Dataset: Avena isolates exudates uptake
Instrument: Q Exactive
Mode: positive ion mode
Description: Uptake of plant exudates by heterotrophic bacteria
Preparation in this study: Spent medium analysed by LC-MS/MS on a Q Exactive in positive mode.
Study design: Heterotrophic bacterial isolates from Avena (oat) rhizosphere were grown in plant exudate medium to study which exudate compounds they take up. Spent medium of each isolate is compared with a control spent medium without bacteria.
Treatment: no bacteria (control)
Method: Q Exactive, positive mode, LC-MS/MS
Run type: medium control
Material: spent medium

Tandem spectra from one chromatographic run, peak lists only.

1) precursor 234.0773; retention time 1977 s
• 234.078  1000
• 149.061  31
• 148.991  24
• 144.993  887
• 128.954  187
• 112.074  229

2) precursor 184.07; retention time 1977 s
• 184.074  1000
• 125.000  114
• 110.126  19
• 86.097  212
• 60.082  21

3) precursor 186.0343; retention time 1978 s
• 186.035  38
• 182.034  30
• 181.029  949
• 164.022  26
• 163.019  1000
• 145.008  12
• 139.019  44
• 130.939  13
• 121.009  29
• 88.022  225
• 83.087  37

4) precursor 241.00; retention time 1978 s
• 232.004  920
• 223.977  216
• 213.993  1000
• 114.082  152
• 53.076  139

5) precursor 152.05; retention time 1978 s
• 152.048  1000
• 59.074  166
• 58.066  130

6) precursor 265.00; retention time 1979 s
• 256.004  405
• 241.988  1000
• 223.977  451
• 60.068  24

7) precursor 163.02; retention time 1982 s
• 163.019  1000
• 139.019  67
• 121.008  40
• 105.034  267

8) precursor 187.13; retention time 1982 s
• 187.127  964
• 182.033  83
• 181.029  476
• 164.022  87
• 163.019  440
• 144.947  15
• 142.069  68
• 130.939  59
• 128.954  17
• 105.049  27
• 88.022  1000
• 83.086  118
• 79.022  12
• 71.062  13
• 57.071  12

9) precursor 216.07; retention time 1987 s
• 216.066  105
• 196.241  63
• 173.082  131
• 155.071  234
• 144.993  1000
• 123.024  59
• 91.119  54
• 74.097  144

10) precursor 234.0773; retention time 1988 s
• 234.078  1000
• 205.123  35
• 179.106  33
• 149.061  42
• 144.993  938
• 128.954  132
• 112.074  203
• 88.023  42

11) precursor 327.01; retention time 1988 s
• 251.001  147
• 174.993  471
• 98.985  1000
• 54.069  18

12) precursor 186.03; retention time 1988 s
• 181.029  958
• 164.022  32
• 163.019  1000
• 145.008  12
• 139.019  35
• 130.939  16
• 121.008  46
• 105.049  10
• 88.022  209
• 83.086  17

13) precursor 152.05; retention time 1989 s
• 152.048  1000
• 59.074  181
• 58.066  137

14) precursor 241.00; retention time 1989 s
• 232.003  589
• 223.978  439
• 213.993  1000
• 212.880  141
• 136.037  116
• 117.933  133

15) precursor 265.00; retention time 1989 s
• 256.004  259
• 241.988  1000
• 227.770  27
• 223.977  364
• 133.964  27
• 108.923  20
• 69.931  18

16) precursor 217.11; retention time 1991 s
• 217.107  1000
• 200.104  84
• 199.097  56
• 173.081  755
• 158.082  72
• 155.071  611
• 146.874  61
• 144.993  330
• 138.158  58
• 129.055  77
• 111.045  349
• 92.060  51
• 55.042  51

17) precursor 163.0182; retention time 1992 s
• 163.019  1000
• 139.019  152
• 121.009  60
• 105.034  248

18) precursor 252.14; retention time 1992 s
• 241.988  179
• 205.123  42
• 174.993  39
• 132.102  93
• 104.108  515
• 98.985  1000
• 86.058  35
• 59.050  47

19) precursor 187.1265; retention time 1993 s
• 187.127  958
• 182.033  95
• 181.029  506
• 164.023  70
• 163.019  528
• 142.069  74
• 139.019  21
• 130.939  77
• 121.008  16
• 105.049  29
• 88.022  1000
• 83.087  161

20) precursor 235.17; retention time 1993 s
• 235.170  1000
• 191.093  15
• 179.107  56
• 144.994  129
• 128.954  59
• 115.882  14
• 112.074  28
• 100.918  14

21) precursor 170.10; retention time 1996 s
• 170.097  1000
• 92.050  29
• 89.072  554
• 83.086  45
• 72.045  249

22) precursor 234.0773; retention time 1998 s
• 234.077  1000
• 149.060  37
• 144.994  880
• 128.954  231
• 127.889  31
• 112.074  243
• 57.071  27

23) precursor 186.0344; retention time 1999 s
• 186.035  33
• 182.032  13
• 181.029  975
• 164.022  39
• 163.019  1000
• 139.019  44
• 130.939  26
• 121.008  27
• 88.022  247
• 83.086  31

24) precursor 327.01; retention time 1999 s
• 310.385  29
• 251.001  161
• 212.116  28
• 191.915  31
• 174.993  532
• 110.109  28
• 104.016  25
• 98.985  1000

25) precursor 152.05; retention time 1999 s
• 152.048  1000
• 149.105  9
• 87.909  8
• 59.074  198
• 58.066  151

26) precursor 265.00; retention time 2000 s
• 256.003  319
• 241.988  1000
• 223.978  469

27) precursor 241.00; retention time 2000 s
• 232.005  613
• 223.977  386
• 213.993  1000
• 142.970  191

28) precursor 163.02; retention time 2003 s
• 163.019  1000
• 139.019  102
• 134.886  24
• 124.936  22
• 121.009  46
• 105.034  220
• 59.941  23

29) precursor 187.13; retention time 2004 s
• 187.127  953
• 182.033  78
• 181.029  549
• 164.022  65
• 163.019  458
• 142.069  26
• 139.019  18
• 130.939  84
• 128.954  21
• 121.008  15
• 105.049  31
• 102.948  17
• 88.022  1000
• 85.029  14
• 83.087  115
• 51.933  11
• 51.901  12

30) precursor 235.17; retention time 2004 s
• 235.170  1000
• 179.107  72
• 152.855  14
• 144.993  123
• 128.954  112
• 112.074  19
• 88.022  18
• 57.071  16
• 56.892  14

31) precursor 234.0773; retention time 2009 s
• 234.077  921
• 205.124  40
• 149.060  61
• 144.993  1000
• 128.954  268
• 112.074  243
• 88.022  54
• 51.976  27

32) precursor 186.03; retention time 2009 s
• 182.033  12
• 181.029  1000
• 164.022  15
• 163.019  937
• 145.008  11
• 139.019  42
• 130.939  11
• 121.008  49
• 88.022  208
• 83.086  19

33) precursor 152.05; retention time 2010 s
• 152.048  1000
• 74.992  9
• 59.074  196
• 58.066  148

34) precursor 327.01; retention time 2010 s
• 251.001  188
• 174.993  486
• 98.985  1000
• 82.099  24
• 80.032  28
• 73.993  22

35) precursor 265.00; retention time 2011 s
• 261.318  31
• 256.004  321
• 241.988  1000
• 241.964  40
• 223.978  441
• 149.838  28
• 145.097  31
• 87.906  26
• 87.862  29
• 59.910  20

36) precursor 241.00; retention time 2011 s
• 232.004  674
• 223.978  242
• 213.994  1000
• 192.911  121
• 185.239  111
• 84.891  123

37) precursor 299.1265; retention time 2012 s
• 243.064  191
• 188.005  56
• 187.002  1000
• 153.014  54
• 130.939  515
• 91.955  41

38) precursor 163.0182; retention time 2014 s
• 163.019  1000
• 139.019  172
• 121.008  47
• 105.034  277
• 77.909  25

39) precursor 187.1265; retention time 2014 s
• 187.127  1000
• 182.033  57
• 181.029  509
• 164.022  88
• 163.019  472
• 151.151  13
• 142.069  31
• 134.877  14
• 130.939  75
• 105.049  32
• 88.022  910
• 83.086  98
• 57.071  12

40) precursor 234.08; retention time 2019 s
• 234.077  1000
• 198.788  34
• 194.988  35
• 179.107  48
• 144.994  798
• 128.954  167
• 112.074  181
• 88.023  72
• 83.913  30
